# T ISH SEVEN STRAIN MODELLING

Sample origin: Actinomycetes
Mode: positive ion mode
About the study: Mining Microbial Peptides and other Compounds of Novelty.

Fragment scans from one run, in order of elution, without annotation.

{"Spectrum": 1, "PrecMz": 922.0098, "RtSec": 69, "msms": [[922.008, 100], [806.032, 7], [789.989, 14], [704.469, 7], [697.985, 6], [683.906, 5], [665.906, 5], [644.021, 10], [599.896, 8], [541.649, 8], [326.039, 7], [304.118, 5], [302.147, 11], [263.115, 9], [222.886, 5], [209.113, 7], [201.049, 8], [196.866, 6], [167.058, 9]]}

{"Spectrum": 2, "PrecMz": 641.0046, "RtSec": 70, "msms": [[637.997, 14], [602.022, 100], [568.075, 20], [542.007, 13], [540.005, 16], [538.003, 15], [529.261, 16], [479.202, 13], [475.830, 14], [373.023, 13], [316.982, 18], [313.987, 17], [300.006, 14], [262.067, 19], [256.109, 21]]}

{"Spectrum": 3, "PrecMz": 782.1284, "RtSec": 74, "msms": [[622.027, 16], [161.107, 11], [145.084, 10], [144.080, 100]]}

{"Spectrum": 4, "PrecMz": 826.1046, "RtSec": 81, "msms": [[780.106, 7], [747.015, 8], [705.964, 5], [683.949, 5], [659.173, 5], [645.014, 18], [644.017, 100], [643.102, 5], [636.289, 5], [623.002, 11], [622.509, 9], [622.026, 5], [601.975, 6], [530.856, 5], [496.114, 7], [490.956, 4], [481.014, 5], [470.010, 5], [283.118, 10], [268.047, 5], [249.000, 6], [207.089, 6], [206.085, 7], [205.083, 26], [203.084, 6], [202.068, 10], [201.018, 6], [181.008, 7]]}

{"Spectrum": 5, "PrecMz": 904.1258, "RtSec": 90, "msms": [[724.090, 4], [646.157, 4], [646.022, 5], [645.017, 10], [644.008, 100], [642.992, 4], [622.033, 11], [598.985, 4], [564.411, 4], [526.554, 4], [498.960, 6], [451.118, 5], [431.976, 4], [403.089, 4], [384.923, 4], [384.062, 4], [372.963, 4], [359.017, 6], [333.045, 4], [285.118, 4], [284.099, 8], [283.153, 5], [283.109, 51], [281.124, 4], [279.118, 5], [275.098, 4], [267.124, 4], [250.944, 4], [238.138, 5], [167.032, 4], [118.973, 4]]}

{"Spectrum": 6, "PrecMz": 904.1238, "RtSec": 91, "msms": [[686.930, 5], [646.030, 4], [645.013, 12], [644.011, 100], [641.105, 4], [631.989, 4], [595.169, 4], [527.116, 3], [502.996, 3], [491.246, 3], [490.176, 3], [464.993, 4], [384.000, 3], [382.956, 4], [355.092, 4], [332.026, 4], [324.966, 3], [316.152, 3], [284.118, 8], [283.152, 3], [283.105, 54], [281.104, 3], [277.118, 4], [241.083, 3], [239.094, 5], [234.109, 3], [225.041, 3], [221.085, 3], [169.062, 4], [147.007, 3]]}

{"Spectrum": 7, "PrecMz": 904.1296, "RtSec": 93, "msms": [[737.129, 7], [723.013, 5], [705.973, 13], [685.963, 5], [680.191, 5], [677.994, 5], [670.999, 5], [645.008, 12], [644.966, 6], [644.013, 100], [636.019, 7], [625.803, 6], [622.041, 6], [581.021, 5], [536.990, 5], [535.037, 7], [527.182, 7], [510.059, 5], [456.044, 5], [448.161, 5], [355.073, 6], [346.821, 5], [284.116, 5], [283.106, 44], [274.905, 5], [261.125, 10], [243.080, 5]]}

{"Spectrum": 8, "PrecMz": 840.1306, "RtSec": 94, "msms": [[715.982, 4], [705.953, 4], [646.018, 5], [645.939, 4], [644.997, 10], [644.012, 100], [628.097, 5], [623.038, 10], [623.004, 9], [622.021, 26], [616.988, 3], [572.667, 4], [540.001, 3], [493.118, 3], [469.214, 5], [445.146, 4], [431.000, 4], [413.033, 3], [413.002, 5], [409.898, 4], [396.197, 4], [381.034, 4], [380.031, 4], [379.047, 5], [377.090, 5], [339.012, 4], [283.109, 6], [224.002, 4], [223.129, 3], [221.100, 4], [218.103, 5], [217.093, 13], [197.122, 3], [183.098, 4], [172.041, 5], [144.082, 6]]}

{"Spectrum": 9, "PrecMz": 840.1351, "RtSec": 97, "msms": [[646.019, 7], [645.016, 19], [644.007, 100], [636.047, 4], [623.245, 4], [623.027, 6], [622.038, 19], [617.019, 4], [607.877, 5], [595.749, 4], [588.814, 4], [545.151, 5], [539.994, 4], [454.895, 4], [450.873, 4], [444.941, 5], [441.912, 4], [439.037, 5], [422.020, 4], [404.026, 7], [277.142, 5], [221.072, 4], [217.092, 4], [217.065, 4], [207.014, 7], [199.028, 4], [198.133, 6], [168.067, 6]]}

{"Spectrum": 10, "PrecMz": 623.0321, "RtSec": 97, "msms": [[623.031, 100], [559.024, 4], [558.016, 33], [541.009, 11], [540.006, 100], [478.986, 5], [477.990, 37], [475.993, 22], [457.983, 7], [455.988, 18], [415.974, 14], [413.979, 15], [395.968, 4], [393.972, 20], [391.975, 4], [353.954, 5], [351.961, 9], [331.955, 12], [309.954, 3], [290.930, 5], [289.945, 6], [287.949, 4]]}

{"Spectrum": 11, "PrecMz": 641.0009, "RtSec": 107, "msms": [[603.022, 31], [602.021, 100], [579.883, 12], [486.436, 14], [450.999, 13], [404.935, 15], [355.076, 12], [349.234, 14], [315.958, 18], [312.772, 15], [302.964, 12], [271.961, 18]]}

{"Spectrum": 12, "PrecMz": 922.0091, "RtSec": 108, "msms": [[922.009, 100], [883.691, 9], [755.959, 8], [677.978, 6], [646.023, 8], [644.023, 10], [610.786, 5], [566.420, 8], [562.816, 7], [536.925, 6], [479.941, 6], [448.975, 8], [375.048, 6], [320.981, 7], [319.088, 6], [276.874, 6], [254.010, 9], [245.077, 7], [240.919, 8], [218.079, 7]]}

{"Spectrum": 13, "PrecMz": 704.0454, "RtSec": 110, "msms": [[677.983, 4], [675.976, 4], [658.002, 4], [645.013, 13], [644.011, 100], [603.028, 4], [602.033, 16], [582.026, 6], [546.897, 5], [493.940, 4], [454.161, 4], [407.017, 4], [399.970, 5], [398.067, 4], [374.013, 5], [356.983, 6], [332.936, 5], [250.041, 5], [218.014, 6], [206.079, 5]]}

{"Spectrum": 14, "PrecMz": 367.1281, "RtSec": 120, "msms": [[342.236, 4], [323.875, 4], [323.115, 4], [322.129, 8], [321.126, 63], [303.123, 5], [300.121, 4], [279.102, 4], [278.107, 4], [277.096, 60], [252.082, 4], [251.079, 100], [233.071, 24], [230.078, 5], [225.061, 11], [209.071, 5], [208.055, 4], [207.963, 5], [207.053, 63], [205.069, 4], [197.953, 4], [190.038, 5], [189.046, 4], [188.070, 5], [187.084, 4], [187.035, 7], [181.035, 14], [178.088, 5], [176.113, 4], [163.025, 10], [160.078, 7], [158.095, 6], [145.011, 4], [140.013, 4], [125.073, 6], [100.990, 7]]}

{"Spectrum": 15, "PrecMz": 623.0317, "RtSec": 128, "msms": [[623.031, 97], [558.016, 33], [541.011, 13], [540.006, 100], [478.985, 5], [477.989, 38], [475.994, 23], [457.984, 7], [455.988, 20], [415.973, 15], [413.978, 13], [395.969, 4], [393.971, 24], [391.977, 4], [373.965, 4], [353.955, 6], [351.960, 8], [333.948, 4], [331.954, 11], [329.958, 4], [311.949, 4], [291.938, 4], [289.943, 6], [287.948, 4], [269.937, 4]]}

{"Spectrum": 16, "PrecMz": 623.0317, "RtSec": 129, "msms": [[623.032, 89], [559.021, 4], [558.018, 32], [541.011, 12], [540.007, 100], [478.991, 4], [477.990, 37], [475.994, 24], [457.985, 7], [455.989, 17], [415.974, 15], [413.978, 12], [395.966, 4], [393.972, 22], [353.958, 4], [351.960, 6], [333.948, 5], [331.953, 12], [329.958, 4], [309.953, 4], [291.941, 4], [290.927, 5], [289.944, 6], [125.990, 4]]}

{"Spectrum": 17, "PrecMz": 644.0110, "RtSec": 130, "msms": [[644.006, 100], [640.973, 6], [635.060, 5], [606.031, 6], [603.020, 15], [602.029, 32], [577.952, 8], [522.027, 5], [490.338, 6], [423.883, 6], [408.184, 7], [380.016, 9], [373.983, 6], [363.138, 6], [353.171, 6], [335.164, 7], [313.108, 8], [304.212, 6], [261.109, 5], [251.091, 5], [228.018, 6], [223.093, 6], [95.922, 9]]}

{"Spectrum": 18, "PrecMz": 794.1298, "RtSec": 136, "msms": [[623.050, 3], [622.033, 19], [174.108, 11], [173.106, 57], [145.083, 11], [144.080, 100], [143.075, 3]]}

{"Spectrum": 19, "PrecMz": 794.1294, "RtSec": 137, "msms": [[623.033, 2], [622.030, 17], [174.109, 4], [173.108, 45], [145.083, 9], [144.080, 100]]}

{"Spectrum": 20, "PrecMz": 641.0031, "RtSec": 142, "msms": [[622.026, 11], [603.009, 11], [602.029, 100], [601.888, 10], [582.021, 11], [563.085, 8], [562.021, 8], [540.817, 9], [540.025, 9], [518.014, 8], [417.205, 9], [408.010, 12], [390.022, 9], [359.144, 8], [352.956, 15], [337.088, 9], [311.012, 10], [260.040, 11], [211.113, 13], [205.079, 8], [199.066, 9], [138.070, 9], [128.071, 15]]}

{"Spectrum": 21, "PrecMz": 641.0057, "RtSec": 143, "msms": [[619.141, 22], [603.019, 31], [602.016, 100], [582.009, 24], [523.163, 20], [454.195, 19], [413.795, 22], [379.162, 21], [373.133, 22], [372.190, 18], [353.972, 19], [342.142, 32], [316.033, 19], [296.840, 19], [263.199, 17], [257.161, 41], [239.087, 19], [207.110, 25], [206.924, 19], [173.965, 22]]}

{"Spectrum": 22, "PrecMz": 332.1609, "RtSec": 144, "msms": [[332.159, 51], [254.127, 2], [242.130, 13], [224.090, 2], [222.073, 2], [197.072, 3], [190.091, 6], [189.086, 100], [173.044, 2], [172.119, 3], [171.078, 4], [162.038, 3], [156.100, 4], [150.096, 2], [149.058, 3], [145.082, 17], [144.080, 90], [143.071, 6], [117.075, 3], [111.065, 2], [100.056, 2], [99.054, 6], [97.031, 3]]}

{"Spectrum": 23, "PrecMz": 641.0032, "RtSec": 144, "msms": [[603.039, 30], [602.031, 100], [582.019, 27], [568.057, 14], [566.031, 12], [529.159, 22], [471.060, 14], [453.988, 14], [441.128, 12], [423.987, 17], [402.137, 16], [372.046, 12], [347.150, 26], [345.152, 21], [341.256, 17], [326.069, 18], [303.943, 18], [279.988, 13], [275.055, 17], [203.178, 13], [138.051, 14]]}

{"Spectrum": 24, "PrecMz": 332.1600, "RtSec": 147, "msms": [[313.124, 19], [311.127, 20], [288.272, 15], [288.121, 24], [279.220, 15], [275.070, 22], [253.104, 24], [249.021, 24], [241.035, 23], [237.080, 16], [229.089, 17], [223.084, 35], [223.029, 17], [210.113, 18], [208.061, 28], [205.040, 15], [199.086, 15], [196.121, 18], [195.035, 25], [190.089, 19], [189.084, 63], [183.115, 52], [158.080, 21], [151.089, 39], [144.082, 100], [131.040, 19], [122.101, 16], [102.054, 17]]}

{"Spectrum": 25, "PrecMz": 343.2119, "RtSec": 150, "msms": [[343.213, 10], [341.193, 9], [339.133, 6], [331.209, 5], [328.222, 12], [326.202, 12], [325.203, 100], [324.045, 5], [309.146, 6], [306.213, 6], [296.243, 6], [293.082, 21], [279.178, 6], [267.173, 5], [253.097, 5], [221.031, 7], [220.968, 7], [217.099, 6], [217.069, 6], [212.116, 34], [211.109, 54], [198.160, 22], [196.144, 6], [189.051, 5], [184.102, 6], [183.090, 14], [182.002, 5], [157.075, 6], [155.057, 9], [144.124, 10], [144.077, 15], [140.068, 5], [139.126, 6], [138.052, 6], [118.067, 5], [108.052, 6]]}

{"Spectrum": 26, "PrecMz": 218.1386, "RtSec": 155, "msms": [[199.123, 3], [193.950, 5], [185.111, 3], [180.117, 3], [177.102, 5], [174.048, 3], [172.072, 3], [170.059, 3], [170.031, 5], [168.079, 3], [167.122, 3], [161.078, 9], [160.075, 100], [159.091, 28], [158.081, 3], [157.075, 10], [155.057, 3], [149.072, 3], [147.053, 5], [146.065, 5], [142.063, 8], [140.073, 4], [135.076, 3], [133.100, 4], [133.081, 4], [132.079, 28], [132.046, 15], [131.066, 3], [130.066, 6], [130.048, 3], [129.074, 4], [120.077, 3], [117.063, 2], [112.078, 5], [104.049, 7]]}

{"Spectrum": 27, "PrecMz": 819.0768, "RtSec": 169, "msms": [[705.319, 5], [657.053, 2], [645.995, 3], [645.113, 3], [645.011, 7], [644.013, 75], [643.054, 3], [622.035, 5], [600.775, 2], [582.011, 4], [521.895, 3], [513.211, 3], [510.840, 4], [495.958, 4], [491.222, 4], [483.459, 3], [463.093, 3], [408.019, 4], [386.222, 3], [378.239, 2], [367.868, 4], [328.114, 3], [295.108, 3], [277.060, 3], [264.087, 4], [255.050, 2], [239.091, 3], [199.117, 3], [199.053, 14], [198.053, 100], [197.115, 4], [195.064, 3], [173.091, 3], [144.082, 3]]}

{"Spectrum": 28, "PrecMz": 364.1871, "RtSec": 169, "msms": [[364.186, 49], [332.158, 2], [290.153, 2], [222.117, 4], [221.112, 56], [189.089, 14], [188.119, 5], [171.085, 3], [145.082, 7], [144.080, 100], [143.072, 3]]}

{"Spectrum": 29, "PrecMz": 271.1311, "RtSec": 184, "msms": [[271.130, 53], [269.163, 18], [269.092, 9], [268.045, 11], [255.072, 6], [254.041, 10], [252.171, 6], [252.081, 7], [251.080, 100], [249.115, 26], [248.058, 6], [233.069, 42], [228.111, 7], [227.103, 17], [226.068, 6], [225.108, 6], [225.061, 27], [219.017, 6], [214.086, 8], [211.053, 7], [208.058, 12], [207.054, 97], [205.091, 10], [205.023, 6], [196.079, 6], [189.048, 17], [183.075, 13], [181.039, 43], [180.058, 8], [174.023, 7], [163.024, 19], [161.065, 20], [145.013, 10], [144.047, 17], [120.083, 9], [113.036, 7]]}

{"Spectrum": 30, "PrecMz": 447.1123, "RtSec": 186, "msms": [[330.074, 5], [329.069, 42], [311.056, 8], [252.054, 4], [247.051, 5], [230.042, 12], [229.038, 100], [211.027, 18], [199.027, 2], [193.017, 5], [187.027, 8], [175.005, 7], [170.026, 2], [151.008, 3]]}

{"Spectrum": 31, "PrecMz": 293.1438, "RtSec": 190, "msms": [[293.146, 100], [284.081, 14], [278.096, 13], [277.129, 13], [277.095, 76], [274.100, 14], [265.112, 18], [264.939, 16], [252.055, 14], [251.078, 58], [248.994, 15], [247.143, 16], [233.070, 39], [221.158, 16], [221.100, 17], [219.039, 15], [216.175, 18], [208.067, 15], [207.172, 14], [207.098, 12], [207.054, 79], [204.880, 12], [200.108, 14], [197.009, 13], [196.088, 17], [191.017, 13], [189.043, 12], [175.063, 13], [171.057, 15], [160.072, 13], [146.056, 16], [144.088, 13], [133.092, 13], [131.074, 15], [106.074, 15], [95.044, 12]]}

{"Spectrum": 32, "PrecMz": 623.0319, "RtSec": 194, "msms": [[623.032, 100], [559.021, 4], [558.016, 35], [541.007, 12], [540.006, 100], [478.990, 5], [477.990, 42], [475.994, 23], [457.985, 8], [455.987, 23], [415.972, 14], [413.976, 19], [395.963, 5], [393.971, 23], [373.966, 4], [353.957, 4], [351.959, 7], [333.949, 5], [331.953, 14], [329.957, 4], [311.947, 4], [291.941, 5], [289.944, 9], [287.947, 5]]}

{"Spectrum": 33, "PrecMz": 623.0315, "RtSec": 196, "msms": [[623.031, 81], [559.016, 4], [558.015, 31], [541.009, 12], [540.006, 100], [478.991, 4], [477.988, 42], [475.993, 24], [457.983, 6], [455.986, 21], [415.972, 13], [413.977, 14], [395.966, 4], [393.970, 22], [391.973, 4], [353.954, 3], [351.960, 9], [333.949, 5], [331.953, 13], [329.959, 4], [311.946, 3], [309.952, 3], [291.940, 4], [290.925, 4], [289.942, 7], [287.947, 6], [269.938, 3], [204.972, 4]]}

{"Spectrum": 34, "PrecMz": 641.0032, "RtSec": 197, "msms": [[622.045, 21], [603.031, 37], [602.026, 100], [582.018, 27], [545.301, 20], [517.998, 22], [505.220, 24], [493.068, 22], [472.186, 19], [454.130, 20], [453.001, 18], [446.207, 23], [435.933, 21], [420.057, 19], [402.917, 19], [401.115, 20], [400.166, 23], [384.177, 25], [378.181, 20], [371.972, 20], [369.997, 24], [366.180, 20], [355.114, 19], [348.193, 20], [317.142, 19], [306.099, 29], [268.994, 24], [228.113, 23], [227.084, 21], [215.084, 19], [177.119, 34], [168.005, 22], [165.064, 23], [164.081, 23], [138.054, 27], [130.086, 18]]}

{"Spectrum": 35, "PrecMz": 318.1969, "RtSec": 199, "msms": [[316.241, 6], [299.164, 6], [286.881, 6], [285.895, 7], [284.163, 7], [275.130, 7], [273.123, 7], [261.960, 6], [249.135, 7], [244.050, 7], [242.947, 7], [240.149, 8], [233.062, 8], [210.067, 9], [208.009, 6], [204.124, 100], [202.087, 7], [199.118, 8], [197.155, 10], [197.043, 7], [191.094, 7], [191.020, 7], [184.107, 9], [167.080, 10], [159.056, 6], [156.078, 7], [149.044, 9], [148.060, 33], [141.065, 7], [136.060, 65], [128.105, 10], [128.060, 11], [121.064, 6], [117.070, 6], [110.092, 9], [105.069, 9]]}

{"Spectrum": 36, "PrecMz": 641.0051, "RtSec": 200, "msms": [[634.144, 13], [621.729, 17], [602.021, 100], [569.001, 14], [550.221, 12], [542.011, 17], [525.027, 18], [481.195, 12], [480.194, 20], [475.997, 12], [463.128, 15], [462.040, 17], [447.067, 16], [446.116, 12], [440.074, 12], [439.140, 12], [410.994, 17], [402.154, 13], [401.115, 13], [371.001, 13], [366.123, 16], [356.958, 16], [344.104, 12], [313.222, 14], [309.104, 14], [303.121, 12], [297.949, 18], [244.123, 13], [227.103, 13], [217.040, 12], [206.965, 14], [193.002, 21], [176.069, 13], [161.130, 15], [130.069, 12], [97.028, 21]]}

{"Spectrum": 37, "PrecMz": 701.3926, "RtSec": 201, "msms": [[701.395, 100], [699.814, 1], [698.155, 1], [673.297, 1], [644.011, 5], [631.043, 1], [582.956, 1], [567.329, 1], [538.146, 1], [516.022, 1], [513.106, 1], [498.239, 1], [496.189, 1], [491.182, 1], [485.152, 1], [485.083, 1], [460.119, 1], [450.138, 1], [443.139, 1], [423.032, 1], [412.102, 1], [374.083, 1], [361.000, 1], [353.052, 1], [345.090, 1], [328.072, 1], [321.033, 1], [294.110, 1], [285.075, 1], [247.082, 1], [216.047, 1], [204.078, 2], [193.136, 1], [151.071, 1], [134.062, 1], [133.089, 1]]}

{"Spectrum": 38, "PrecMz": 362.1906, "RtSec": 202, "msms": [[362.193, 100], [359.687, 57], [355.209, 40], [351.068, 35], [346.234, 38], [343.209, 88], [332.204, 35], [319.051, 55], [317.069, 42], [313.116, 35], [311.935, 42], [301.853, 43], [295.977, 36], [290.975, 37], [286.095, 38], [280.135, 33], [269.085, 40], [263.080, 40], [253.125, 38], [253.062, 39], [245.083, 34], [233.125, 33], [233.009, 35], [230.189, 33], [227.056, 33], [225.125, 37], [225.099, 54], [207.060, 36], [204.081, 45], [199.085, 37], [196.072, 47], [178.093, 38], [161.070, 49], [147.082, 39], [119.059, 37], [112.078, 63]]}

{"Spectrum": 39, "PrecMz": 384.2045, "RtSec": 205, "msms": [[381.708, 33], [350.074, 51], [344.164, 51], [339.189, 47], [332.202, 37], [331.217, 100], [329.201, 40], [315.167, 32], [300.207, 32], [279.120, 39], [275.041, 49], [266.026, 41], [251.069, 58], [246.096, 37], [245.054, 47], [244.112, 62], [237.163, 47], [236.955, 43], [236.166, 47], [233.135, 34], [230.043, 35], [222.047, 49], [218.089, 53], [217.995, 40], [197.090, 62], [181.136, 34], [176.107, 72], [173.122, 42], [172.071, 46], [164.094, 34], [161.110, 44], [159.069, 36], [156.060, 37], [147.075, 34], [130.067, 33], [118.061, 43]]}

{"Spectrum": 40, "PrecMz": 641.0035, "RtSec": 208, "msms": [[639.321, 10], [635.936, 13], [632.984, 8], [622.043, 10], [619.989, 8], [603.027, 12], [602.022, 100], [540.014, 18], [518.004, 15], [509.214, 8], [500.129, 8], [474.007, 10], [453.005, 7], [436.170, 7], [428.178, 10], [420.962, 8], [402.001, 9], [378.082, 9], [373.006, 9], [358.117, 11], [345.177, 11], [337.211, 7], [332.228, 7], [332.015, 8], [330.183, 11], [312.155, 7], [305.155, 9], [298.005, 10], [296.999, 9], [235.123, 8], [232.160, 10], [229.020, 10], [219.055, 8], [210.123, 9], [168.942, 9], [165.038, 9]]}
